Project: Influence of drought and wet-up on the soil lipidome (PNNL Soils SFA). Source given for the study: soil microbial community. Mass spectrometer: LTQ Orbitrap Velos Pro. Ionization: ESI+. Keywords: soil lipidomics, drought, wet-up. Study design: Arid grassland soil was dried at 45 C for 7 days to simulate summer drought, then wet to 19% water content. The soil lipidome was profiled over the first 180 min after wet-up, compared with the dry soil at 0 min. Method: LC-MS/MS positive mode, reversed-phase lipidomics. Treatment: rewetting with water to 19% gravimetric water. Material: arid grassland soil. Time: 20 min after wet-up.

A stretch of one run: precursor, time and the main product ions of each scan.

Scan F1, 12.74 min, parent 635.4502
peaks <- data.frame(mz = c(617.507, 567.425, 618.580, 511.384, 599.555, 549.444, 577.525, 579.456, 499.404, 547.638, 533.570, 603.550, 561.495, 431.370, 607.684, 509.540, 537.543, 494.442),
  intensity = c(100, 28, 17, 10, 8, 5, 5, 4, 4, 4, 3, 3, 3, 3, 3, 3, 3, 3))

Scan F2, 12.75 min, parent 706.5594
peaks <- data.frame(mz = c(688.622, 687.665, 670.649, 689.579, 669.708, 427.376, 671.649, 428.362, 411.419, 509.453, 638.487, 441.352, 593.536, 678.693, 561.565, 425.364, 426.485, 510.340),
  intensity = c(100, 71, 10, 6, 6, 5, 5, 4, 4, 3, 3, 3, 3, 2, 2, 2, 2, 2))

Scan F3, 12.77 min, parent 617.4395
peaks <- data.frame(mz = c(177.014, 144.998, 251.068, 599.520, 543.508),
  intensity = c(100, 11, 10, 6, 4))

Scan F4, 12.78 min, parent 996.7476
peaks <- data.frame(mz = c(978.802, 979.776, 977.981, 960.841, 961.778, 928.688, 964.243, 964.934, 927.761, 718.425, 776.577, 965.904, 883.685, 938.803, 942.891, 943.853, 936.860, 735.559),
  intensity = c(100, 31, 24, 17, 13, 10, 7, 6, 5, 5, 5, 4, 4, 4, 4, 4, 4, 3))

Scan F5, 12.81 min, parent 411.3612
peaks <- data.frame(mz = c(393.357, 289.077, 355.214, 392.405, 341.124, 383.356, 275.284, 394.286, 375.313, 271.249, 285.234, 327.223, 313.332, 309.320, 287.174, 157.052, 367.186, 213.180),
  intensity = c(100, 35, 22, 11, 9, 9, 6, 6, 6, 5, 5, 4, 4, 4, 3, 3, 3, 3))

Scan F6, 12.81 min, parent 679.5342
peaks <- data.frame(mz = c(566.424, 661.547, 548.476, 245.136, 435.347, 358.268, 660.583, 651.510, 227.093, 662.490, 567.129, 643.455, 538.531),
  intensity = c(100, 18, 14, 13, 8, 8, 5, 4, 3, 3, 3, 2, 2))

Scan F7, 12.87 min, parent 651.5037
peaks <- data.frame(mz = c(538.401, 449.373, 520.453, 633.446, 203.091, 316.190, 623.524, 539.035),
  intensity = c(100, 28, 15, 10, 8, 8, 4, 3))

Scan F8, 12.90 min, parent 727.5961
peaks <- data.frame(mz = c(646.566, 372.331, 709.632, 727.606, 708.716, 678.616, 606.550, 373.336, 250.133, 578.535, 628.546, 498.422, 691.675, 252.136, 579.597, 710.580, 374.379, 538.458),
  intensity = c(100, 53, 51, 34, 20, 19, 18, 17, 14, 13, 12, 8, 7, 6, 6, 6, 5, 5))

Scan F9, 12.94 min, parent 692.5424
peaks <- data.frame(mz = c(674.633, 579.519, 578.439, 673.585, 593.496, 656.617, 561.471, 560.406, 675.555, 592.498, 664.605, 461.369, 231.204, 462.405, 344.368, 657.583, 631.581, 632.636),
  intensity = c(100, 40, 17, 15, 9, 8, 8, 8, 7, 5, 5, 4, 4, 4, 3, 3, 3, 2))

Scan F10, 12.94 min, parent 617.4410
peaks <- data.frame(mz = c(177.013, 599.548, 549.422, 144.979, 251.068, 581.587, 543.477, 493.413, 600.473, 598.779, 423.361, 481.406, 575.612, 421.339, 561.463, 531.461, 441.344, 425.237),
  intensity = c(100, 48, 19, 15, 10, 5, 5, 5, 4, 4, 4, 3, 3, 3, 3, 3, 2, 2))

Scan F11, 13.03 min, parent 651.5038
peaks <- data.frame(mz = c(538.421, 449.378, 633.503, 520.431, 583.444, 316.192, 203.074, 623.521),
  intensity = c(100, 26, 17, 14, 8, 8, 8, 4))

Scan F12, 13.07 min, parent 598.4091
peaks <- data.frame(mz = c(580.576, 581.433, 513.335, 411.261, 461.372, 393.220, 579.562, 479.427, 563.508, 495.423, 443.378, 562.613, 343.328, 445.266, 511.963, 537.534, 417.359, 530.210),
  intensity = c(100, 81, 69, 26, 23, 22, 20, 19, 11, 9, 7, 7, 7, 5, 5, 5, 5, 4))

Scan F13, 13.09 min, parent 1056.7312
peaks <- data.frame(mz = c(1056.741, 643.380, 465.369, 550.456, 625.369, 578.451, 296.197, 368.351, 215.139, 201.123, 530.296, 187.144, 447.265, 483.378, 526.299, 383.228, 615.384, 132.101),
  intensity = c(100, 68, 63, 56, 39, 33, 30, 24, 23, 19, 19, 19, 18, 17, 17, 16, 16, 16))

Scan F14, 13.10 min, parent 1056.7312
peaks <- data.frame(mz = c(661.420, 643.417, 1038.754, 592.454, 891.734, 675.442, 679.406, 625.488, 1039.808, 873.679, 1020.919),
  intensity = c(100, 41, 38, 5, 5, 4, 4, 3, 3, 2, 2))

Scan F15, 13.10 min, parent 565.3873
peaks <- data.frame(mz = c(289.143, 307.154, 509.327, 291.158, 565.380, 373.200, 357.205, 293.138, 135.116, 361.199, 423.252, 95.085, 355.190, 441.262, 235.096, 109.101, 425.267, 221.081),
  intensity = c(100, 85, 84, 80, 76, 72, 67, 64, 58, 56, 54, 52, 51, 50, 44, 43, 40, 40))

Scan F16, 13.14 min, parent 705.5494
peaks <- data.frame(mz = c(592.506, 687.630, 574.621, 245.161, 461.411, 358.305, 686.742, 564.574, 677.648, 669.623, 227.145, 637.536, 688.644, 591.113),
  intensity = c(100, 25, 14, 13, 9, 8, 8, 4, 4, 3, 3, 2, 2, 2))

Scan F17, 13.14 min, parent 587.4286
peaks <- data.frame(mz = c(569.465, 146.980, 568.497, 543.437, 332.213, 551.557, 352.219, 221.024, 423.496, 334.235, 531.331, 518.324, 570.530, 541.487, 519.392, 487.388, 504.608, 550.640),
  intensity = c(100, 84, 73, 12, 12, 12, 10, 10, 8, 7, 7, 6, 5, 5, 4, 4, 4, 4))

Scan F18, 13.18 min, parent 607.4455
peaks <- data.frame(mz = c(589.483, 549.359, 588.514, 551.373, 560.509, 571.590, 561.473, 565.580, 539.423, 590.500, 352.262, 564.777, 353.230, 467.306, 547.515, 575.484, 481.378, 550.182),
  intensity = c(100, 58, 45, 10, 9, 9, 7, 6, 5, 5, 4, 4, 3, 3, 3, 3, 3, 2))

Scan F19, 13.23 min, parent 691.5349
peaks <- data.frame(mz = c(592.503, 673.608, 385.427, 574.467, 475.454, 578.473, 217.137, 330.263, 672.660, 663.513, 655.620, 656.223, 213.173),
  intensity = c(100, 21, 17, 14, 9, 9, 8, 6, 5, 5, 2, 2, 2))

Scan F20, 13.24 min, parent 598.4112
peaks <- data.frame(mz = c(580.565, 332.234, 581.509, 516.545, 579.694, 513.373, 411.424, 562.589, 479.306, 393.206, 461.346, 553.459, 250.242, 518.475, 284.312, 530.422, 343.218, 563.572),
  intensity = c(100, 79, 63, 34, 20, 10, 7, 7, 6, 6, 6, 6, 5, 5, 4, 3, 3, 3))

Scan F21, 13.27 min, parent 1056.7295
peaks <- data.frame(mz = c(661.452, 1038.781, 643.455, 592.484, 891.868, 1020.910, 647.494, 1039.734, 675.531, 679.563, 1024.729, 873.736),
  intensity = c(100, 44, 37, 6, 6, 5, 4, 3, 3, 3, 2, 2))

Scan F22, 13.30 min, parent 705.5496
peaks <- data.frame(mz = c(592.437, 687.587, 574.467, 245.105, 358.233, 461.403, 686.581, 677.504, 669.561, 564.527, 479.358, 227.121, 593.102),
  intensity = c(100, 21, 17, 15, 9, 8, 5, 4, 3, 3, 3, 3, 2))

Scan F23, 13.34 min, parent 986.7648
peaks <- data.frame(mz = c(902.849, 903.816, 968.841, 969.724, 968.042, 633.428),
  intensity = c(100, 66, 33, 15, 7, 5))

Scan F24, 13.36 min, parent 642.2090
peaks <- data.frame(mz = c(355.069, 237.079, 281.051, 341.017, 223.063, 285.009, 266.999, 299.062, 371.099, 359.027, 149.044, 544.494, 446.302, 191.991, 155.173, 133.042, 504.729, 92.104),
  intensity = c(100, 39, 25, 23, 14, 14, 11, 8, 7, 6, 4, 3, 3, 3, 3, 3, 3, 2))

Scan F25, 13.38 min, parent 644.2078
peaks <- data.frame(mz = c(595.096, 373.101, 626.515, 357.083, 625.527, 609.051, 447.129, 371.095, 355.036, 372.132, 356.072, 223.058, 445.208, 579.193, 593.492, 446.273, 225.124, 224.116),
  intensity = c(100, 34, 26, 25, 22, 22, 21, 17, 15, 11, 10, 8, 7, 5, 4, 4, 4, 3))

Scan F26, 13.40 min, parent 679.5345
peaks <- data.frame(mz = c(580.486, 562.533, 231.150, 661.641, 344.256, 449.430, 566.513, 651.592, 227.168, 552.594, 660.719, 467.397),
  intensity = c(100, 14, 11, 9, 9, 8, 6, 4, 3, 3, 3, 2))

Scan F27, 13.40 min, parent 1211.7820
peaks <- data.frame(mz = c(1083.710, 936.579, 826.540, 823.611, 713.431, 1193.843, 536.343, 676.624, 1179.867, 1082.122, 1176.018, 1194.505, 1056.002, 933.582, 1167.986),
  intensity = c(100, 91, 48, 33, 19, 17, 16, 9, 5, 4, 3, 3, 3, 2, 2))

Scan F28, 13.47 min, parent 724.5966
peaks <- data.frame(mz = c(679.565, 706.645, 676.693, 705.667, 677.707, 707.538, 688.676, 231.242, 680.436),
  intensity = c(100, 27, 12, 10, 8, 4, 4, 4, 3))

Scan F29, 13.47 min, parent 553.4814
peaks <- data.frame(mz = c(535.539, 461.482, 536.496, 443.470, 534.816, 485.358),
  intensity = c(100, 47, 45, 9, 6, 4))

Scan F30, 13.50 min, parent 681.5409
peaks <- data.frame(mz = c(451.379, 450.376, 645.628, 423.384, 422.381, 403.149, 449.373, 421.379, 381.383, 421.280, 469.391, 322.212, 231.170, 468.385, 227.175, 232.174, 199.180, 364.358),
  intensity = c(100, 81, 68, 45, 43, 43, 27, 20, 13, 12, 9, 8, 7, 6, 5, 5, 5, 3))

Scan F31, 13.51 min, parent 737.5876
peaks <- data.frame(mz = c(719.643, 718.650, 679.671, 701.641, 720.599, 691.667, 669.527, 679.017, 705.555, 700.596, 692.666, 677.671, 453.391),
  intensity = c(100, 33, 22, 15, 6, 5, 4, 4, 3, 3, 2, 2, 2))

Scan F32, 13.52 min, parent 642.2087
peaks <- data.frame(mz = c(355.069, 237.079, 281.050, 341.017, 266.998, 285.009, 299.063, 429.090, 223.063, 114.129, 239.037, 421.668, 250.743, 334.806),
  intensity = c(100, 39, 26, 21, 19, 13, 9, 8, 8, 4, 3, 3, 3, 3))

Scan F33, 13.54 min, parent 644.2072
peaks <- data.frame(mz = c(595.134, 373.170, 357.054, 626.617, 371.132, 447.241, 355.097, 372.210, 609.342, 356.176, 625.447, 593.950, 223.048, 446.234, 627.636, 564.633, 445.219, 579.104),
  intensity = c(100, 32, 30, 25, 24, 21, 18, 14, 13, 11, 11, 10, 10, 8, 5, 4, 4, 4))

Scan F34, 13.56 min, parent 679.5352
peaks <- data.frame(mz = c(566.444, 580.432, 231.110, 344.243, 449.389, 548.501, 562.535, 661.521, 651.638, 467.352, 227.184, 213.137),
  intensity = c(100, 75, 19, 16, 14, 12, 9, 5, 5, 3, 2, 2))

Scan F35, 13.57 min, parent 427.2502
peaks <- data.frame(mz = c(427.250, 247.063, 179.001, 194.996, 263.058, 265.074, 261.079, 180.980, 164.985, 210.991, 279.089, 197.011, 329.141, 279.053, 277.074, 196.975, 281.069, 213.006),
  intensity = c(100, 46, 42, 32, 25, 16, 14, 11, 11, 10, 8, 8, 6, 5, 5, 4, 4, 3))

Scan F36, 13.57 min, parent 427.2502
peaks <- data.frame(mz = c(261.029, 329.147, 247.022, 178.980, 409.367, 194.953, 263.030, 279.028, 347.046, 277.069, 345.114, 164.975, 223.042, 343.131, 371.188, 411.338, 265.047, 180.997),
  intensity = c(100, 95, 93, 59, 34, 20, 17, 16, 15, 14, 13, 7, 7, 7, 6, 5, 4, 4))

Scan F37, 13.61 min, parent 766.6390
peaks <- data.frame(mz = c(748.661, 679.550, 749.602, 747.672, 708.651, 730.617, 731.665, 734.676, 722.517, 231.165, 738.615, 690.772, 469.318, 710.705, 721.643, 385.412, 698.512),
  intensity = c(100, 59, 24, 17, 16, 10, 7, 5, 3, 3, 3, 3, 3, 3, 2, 2, 2))

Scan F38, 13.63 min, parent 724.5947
peaks <- data.frame(mz = c(449.373, 231.170, 421.378, 578.533, 185.164, 213.159, 466.400, 132.102, 467.384, 676.562, 186.148, 227.175, 520.446, 199.180, 577.530, 413.274, 677.568, 184.073),
  intensity = c(100, 100, 47, 22, 20, 16, 16, 13, 13, 10, 10, 10, 8, 8, 7, 6, 6, 5))

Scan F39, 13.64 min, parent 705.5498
peaks <- data.frame(mz = c(592.488, 606.593, 687.619, 574.558, 245.186, 588.525, 358.291, 461.430, 686.674, 475.423, 605.948, 231.176, 344.324, 677.649, 669.634, 227.153, 564.617, 637.458),
  intensity = c(100, 81, 43, 20, 15, 13, 13, 12, 11, 10, 10, 9, 8, 7, 6, 5, 3, 3))

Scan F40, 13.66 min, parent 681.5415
peaks <- data.frame(mz = c(423.384, 451.379, 422.381, 645.628, 450.376, 381.383, 421.378, 322.212, 449.372, 185.165, 421.278, 209.128, 100.111, 364.357, 231.170, 213.159, 403.146, 232.173),
  intensity = c(100, 87, 87, 67, 65, 55, 30, 22, 21, 15, 11, 11, 10, 10, 10, 9, 8, 7))

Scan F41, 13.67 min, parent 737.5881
peaks <- data.frame(mz = c(719.632, 718.675, 679.647, 701.681, 720.647, 669.497, 691.747, 700.883, 705.637, 677.633, 683.910, 681.644, 692.735, 635.494, 702.742, 481.376),
  intensity = c(100, 27, 17, 14, 10, 4, 4, 3, 3, 3, 3, 2, 2, 2, 2, 2))

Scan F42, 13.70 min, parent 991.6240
peaks <- data.frame(mz = c(920.631, 513.317, 963.717, 973.721, 789.522, 807.526, 642.517, 902.603, 660.468, 424.236, 311.111, 479.439, 283.140, 497.434, 495.295, 972.979, 844.683, 946.556),
  intensity = c(100, 83, 43, 38, 31, 28, 27, 26, 16, 14, 13, 11, 7, 7, 6, 5, 4, 4))

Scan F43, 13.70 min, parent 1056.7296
peaks <- data.frame(mz = c(661.383, 1038.826, 647.391, 643.400, 629.378, 891.711, 592.390, 578.337, 625.361, 1028.850, 679.416, 662.068, 1039.632, 873.687, 1020.787, 665.366, 856.791, 611.516),
  intensity = c(100, 65, 64, 44, 28, 9, 5, 5, 4, 4, 4, 4, 3, 3, 3, 3, 3, 2))

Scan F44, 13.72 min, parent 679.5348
peaks <- data.frame(mz = c(566.446, 580.510, 231.113, 548.453, 449.347, 344.231, 661.579, 562.435, 651.497, 579.891, 467.397, 213.153),
  intensity = c(100, 43, 15, 13, 11, 11, 10, 6, 5, 4, 3, 2))

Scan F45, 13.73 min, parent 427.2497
peaks <- data.frame(mz = c(427.250, 247.063, 179.001, 194.996, 263.058, 261.079, 265.074, 279.089, 210.991, 329.141, 164.985, 197.011, 180.980, 277.074, 347.152, 279.053, 281.068, 223.096),
  intensity = c(100, 24, 20, 15, 12, 10, 8, 6, 5, 5, 4, 4, 3, 3, 3, 2, 2, 2))

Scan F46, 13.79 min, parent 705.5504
peaks <- data.frame(mz = c(592.519, 606.532, 574.468, 231.126, 475.414, 687.584, 344.252, 591.877, 588.510, 677.529, 605.894, 493.359, 593.158, 564.607, 213.100),
  intensity = c(100, 43, 16, 15, 15, 12, 11, 9, 8, 6, 5, 3, 3, 2, 2))

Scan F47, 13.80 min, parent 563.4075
peaks <- data.frame(mz = c(495.374, 545.452, 427.294, 439.298, 371.246, 341.229, 544.487, 493.411, 507.373, 465.436, 527.475),
  intensity = c(100, 23, 14, 13, 9, 8, 5, 3, 3, 2, 2))

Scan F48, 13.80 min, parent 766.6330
peaks <- data.frame(mz = c(748.703, 749.660, 747.668, 730.665, 380.312, 708.646, 731.678, 679.652, 706.651, 734.686, 690.705, 381.338, 722.753, 729.714, 721.126, 439.502, 698.621, 738.663),
  intensity = c(100, 26, 16, 11, 10, 9, 6, 5, 5, 4, 4, 4, 3, 3, 3, 3, 3, 3))

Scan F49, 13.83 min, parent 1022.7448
peaks <- data.frame(mz = c(627.439, 609.445, 1004.835, 891.755, 558.439, 645.456, 873.707, 591.518, 986.892, 1005.819),
  intensity = c(100, 35, 34, 7, 6, 5, 5, 3, 3, 2))

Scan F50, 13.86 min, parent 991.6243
peaks <- data.frame(mz = c(920.639, 513.285, 973.771, 963.726, 789.576, 902.627, 642.488, 807.605, 660.466, 311.113, 424.208, 479.412, 283.123, 497.429, 495.338, 972.940, 582.275, 844.727),
  intensity = c(100, 83, 53, 48, 32, 28, 27, 25, 17, 14, 13, 11, 9, 6, 6, 6, 4, 4))

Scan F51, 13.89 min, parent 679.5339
peaks <- data.frame(mz = c(421.378, 449.373, 136.061, 231.170, 185.165, 213.160, 463.388, 577.530, 637.550, 336.289, 132.101, 435.395, 467.382, 354.300, 563.515, 95.085, 121.101, 109.101),
  intensity = c(100, 77, 21, 18, 17, 10, 5, 5, 5, 4, 4, 4, 4, 4, 4, 3, 3, 3))

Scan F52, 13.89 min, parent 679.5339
peaks <- data.frame(mz = c(566.478, 661.613, 548.474, 580.532, 231.155, 344.274, 449.388, 660.660, 643.598, 651.502, 662.570, 562.608, 619.626, 213.184, 538.556),
  intensity = c(100, 33, 20, 17, 15, 13, 13, 8, 4, 3, 3, 3, 3, 2, 2))

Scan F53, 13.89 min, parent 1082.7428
peaks <- data.frame(mz = c(661.461, 643.403, 1064.774, 1024.811, 592.428, 629.549, 628.465, 647.466, 625.505, 1023.923, 1046.927, 899.728, 659.510, 917.756),
  intensity = c(100, 48, 37, 20, 6, 5, 5, 5, 5, 4, 3, 3, 3, 2))

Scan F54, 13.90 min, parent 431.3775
peaks <- data.frame(mz = c(413.364, 395.328, 412.366, 394.349, 411.457, 393.326, 385.354, 176.064, 175.105, 272.125, 297.247, 273.226, 371.369, 254.141, 230.176, 315.351, 403.423, 247.230),
  intensity = c(100, 47, 21, 11, 5, 4, 4, 3, 3, 3, 3, 3, 2, 2, 2, 2, 2, 2))

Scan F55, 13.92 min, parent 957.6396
peaks <- data.frame(mz = c(886.673, 479.305, 929.719, 939.688, 773.529, 755.559, 868.681, 642.484, 660.422, 390.219, 277.089, 844.588, 249.106, 497.426, 461.376, 681.590, 912.668, 887.396),
  intensity = c(100, 80, 43, 38, 28, 28, 22, 17, 16, 9, 8, 6, 5, 5, 4, 3, 3, 3))

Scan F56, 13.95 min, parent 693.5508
peaks <- data.frame(mz = c(580.514, 562.512, 245.162, 579.868, 358.277, 449.401, 665.651, 675.731, 552.455, 581.148, 227.140, 467.413),
  intensity = c(100, 15, 13, 10, 9, 8, 5, 5, 3, 3, 3, 2))

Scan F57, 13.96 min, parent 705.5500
peaks <- data.frame(mz = c(592.497, 687.633, 606.477, 574.465, 231.127, 475.403, 686.731, 344.340, 677.591, 669.604, 588.560, 245.145, 564.542, 493.502, 637.415, 213.066),
  intensity = c(100, 34, 28, 17, 12, 10, 9, 9, 5, 5, 4, 2, 2, 2, 2, 2))

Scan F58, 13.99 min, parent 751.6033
peaks <- data.frame(mz = c(733.603, 693.520, 474.399, 706.593, 732.648, 715.697, 512.349, 456.424, 475.465, 734.558, 705.650, 513.345, 494.451, 691.729, 719.600, 723.883, 683.472, 457.488),
  intensity = c(100, 79, 22, 22, 16, 16, 12, 10, 9, 9, 7, 7, 6, 5, 5, 4, 4, 4))

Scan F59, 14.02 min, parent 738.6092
peaks <- data.frame(mz = c(245.185, 449.373, 421.378, 199.180, 227.175, 132.102, 534.462, 200.164, 467.383, 466.399, 184.073, 336.289, 427.290, 403.368, 580.465, 314.207, 354.300, 399.296),
  intensity = c(100, 100, 77, 42, 21, 17, 17, 16, 16, 14, 8, 8, 6, 4, 4, 4, 3, 2))

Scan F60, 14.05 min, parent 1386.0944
peaks <- data.frame(mz = c(693.657, 1368.051, 1350.815, 358.187, 1328.055, 1369.062, 694.612, 580.294, 449.414, 1107.763, 576.396, 579.549, 1175.279, 1017.481, 421.513, 885.411, 904.603, 999.450),
  intensity = c(100, 23, 10, 8, 7, 6, 6, 6, 6, 4, 4, 4, 4, 4, 4, 3, 3, 3))

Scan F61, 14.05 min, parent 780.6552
peaks <- data.frame(mz = c(762.714, 693.616, 409.412, 744.642, 410.436, 722.647, 763.557, 694.387, 748.554, 654.681, 720.714, 712.530, 351.342, 726.704, 358.255),
  intensity = c(100, 76, 10, 9, 6, 6, 5, 3, 3, 3, 3, 2, 2, 2, 2))

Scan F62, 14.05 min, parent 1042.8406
peaks <- data.frame(mz = c(1042.844, 1024.796, 1025.765, 1010.810, 1006.876, 638.721, 1015.050, 628.506, 957.914, 764.470, 563.345, 654.797, 854.757, 974.909, 984.843, 963.613, 598.361, 929.551),
  intensity = c(100, 56, 22, 9, 8, 6, 4, 4, 3, 3, 3, 3, 3, 3, 3, 3, 3, 3))

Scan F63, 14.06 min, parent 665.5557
peaks <- data.frame(mz = c(466.404, 647.585, 534.490, 401.409, 552.466, 200.110, 580.482, 609.458, 646.760, 384.392, 449.366, 629.709, 648.585, 597.469, 313.203, 467.209, 463.364, 605.612),
  intensity = c(100, 60, 39, 15, 10, 10, 10, 9, 8, 8, 8, 6, 6, 5, 5, 4, 4, 3))

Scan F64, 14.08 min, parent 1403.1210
peaks <- data.frame(mz = c(1403.114, 1385.015, 1385.917, 1334.765, 1380.492, 1367.456, 1368.360, 911.593, 1101.909, 1393.474, 1166.879, 1273.006, 712.451, 956.884, 1303.800, 798.453, 1209.114, 913.034),
  intensity = c(100, 80, 41, 23, 19, 18, 17, 14, 14, 14, 14, 13, 11, 11, 11, 10, 10, 10))

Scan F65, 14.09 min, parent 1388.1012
peaks <- data.frame(mz = c(1370.129, 694.679, 1388.120, 693.656, 695.763, 1369.341, 1371.122, 581.717, 723.503, 1209.117, 1352.144, 1039.666, 450.913, 722.068, 1068.368, 417.405, 1079.378, 1351.085),
  intensity = c(100, 91, 81, 58, 49, 23, 14, 9, 9, 9, 8, 8, 7, 7, 7, 6, 6, 6))

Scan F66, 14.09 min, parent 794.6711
peaks <- data.frame(mz = c(102.127, 184.073, 318.299, 776.645, 177.055, 300.289, 150.077),
  intensity = c(100, 13, 5, 3, 2, 2, 2))

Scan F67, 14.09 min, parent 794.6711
peaks <- data.frame(mz = c(776.674, 758.703, 693.599, 748.703, 777.784, 762.647, 726.560, 766.760, 759.763, 735.898, 736.681, 734.675, 692.639, 750.656),
  intensity = c(100, 14, 12, 12, 6, 4, 4, 4, 3, 3, 3, 3, 3, 2))

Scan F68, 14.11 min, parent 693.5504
peaks <- data.frame(mz = c(580.475, 245.135, 562.459, 358.335, 449.387, 665.563, 675.544, 227.125, 467.443, 552.376, 581.244),
  intensity = c(100, 14, 14, 9, 8, 4, 3, 3, 2, 2, 2))

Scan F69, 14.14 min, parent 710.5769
peaks <- data.frame(mz = c(692.666, 693.583, 674.762, 516.568, 642.425, 691.746, 675.545, 682.366),
  intensity = c(100, 25, 9, 7, 3, 3, 2, 2))

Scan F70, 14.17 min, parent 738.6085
peaks <- data.frame(mz = c(245.186, 449.373, 421.378, 199.180, 227.175, 467.384, 466.400, 200.164, 132.102, 534.461, 184.073, 380.316, 580.468, 427.290, 463.388, 231.170, 336.289, 719.629),
  intensity = c(100, 81, 39, 29, 24, 14, 13, 12, 12, 8, 7, 6, 6, 5, 5, 5, 4, 4))

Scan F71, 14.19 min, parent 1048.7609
peaks <- data.frame(mz = c(627.478, 609.452, 1030.814, 917.761, 591.442, 558.427, 1031.677, 899.803, 645.532, 1012.925, 735.608, 935.796, 478.449),
  intensity = c(100, 40, 36, 6, 5, 4, 3, 3, 2, 2, 2, 2, 2))

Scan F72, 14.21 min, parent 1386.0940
peaks <- data.frame(mz = c(1367.965, 693.730, 693.015, 1368.826, 449.447, 580.548, 1133.910, 1314.991, 675.277, 1377.408, 1342.034, 843.569, 1312.903, 1317.909, 1241.110, 813.381, 1089.893, 941.536),
  intensity = c(100, 78, 40, 33, 26, 20, 14, 14, 14, 13, 13, 11, 11, 11, 10, 10, 10, 9))

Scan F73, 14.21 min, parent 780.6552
peaks <- data.frame(mz = c(762.680, 693.570, 780.656, 763.633, 744.750, 722.580, 245.145, 409.502, 516.480, 748.643, 736.705, 720.846, 745.683, 724.416, 410.419, 620.632, 726.628, 738.649),
  intensity = c(100, 71, 58, 10, 9, 5, 4, 4, 4, 3, 3, 3, 3, 3, 2, 2, 2, 2))

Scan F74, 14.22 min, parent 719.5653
peaks <- data.frame(mz = c(606.481, 588.503, 701.571, 245.155, 475.426, 358.273, 691.635, 578.446, 493.405, 700.601, 227.126),
  intensity = c(100, 14, 11, 10, 9, 7, 4, 3, 3, 3, 3))
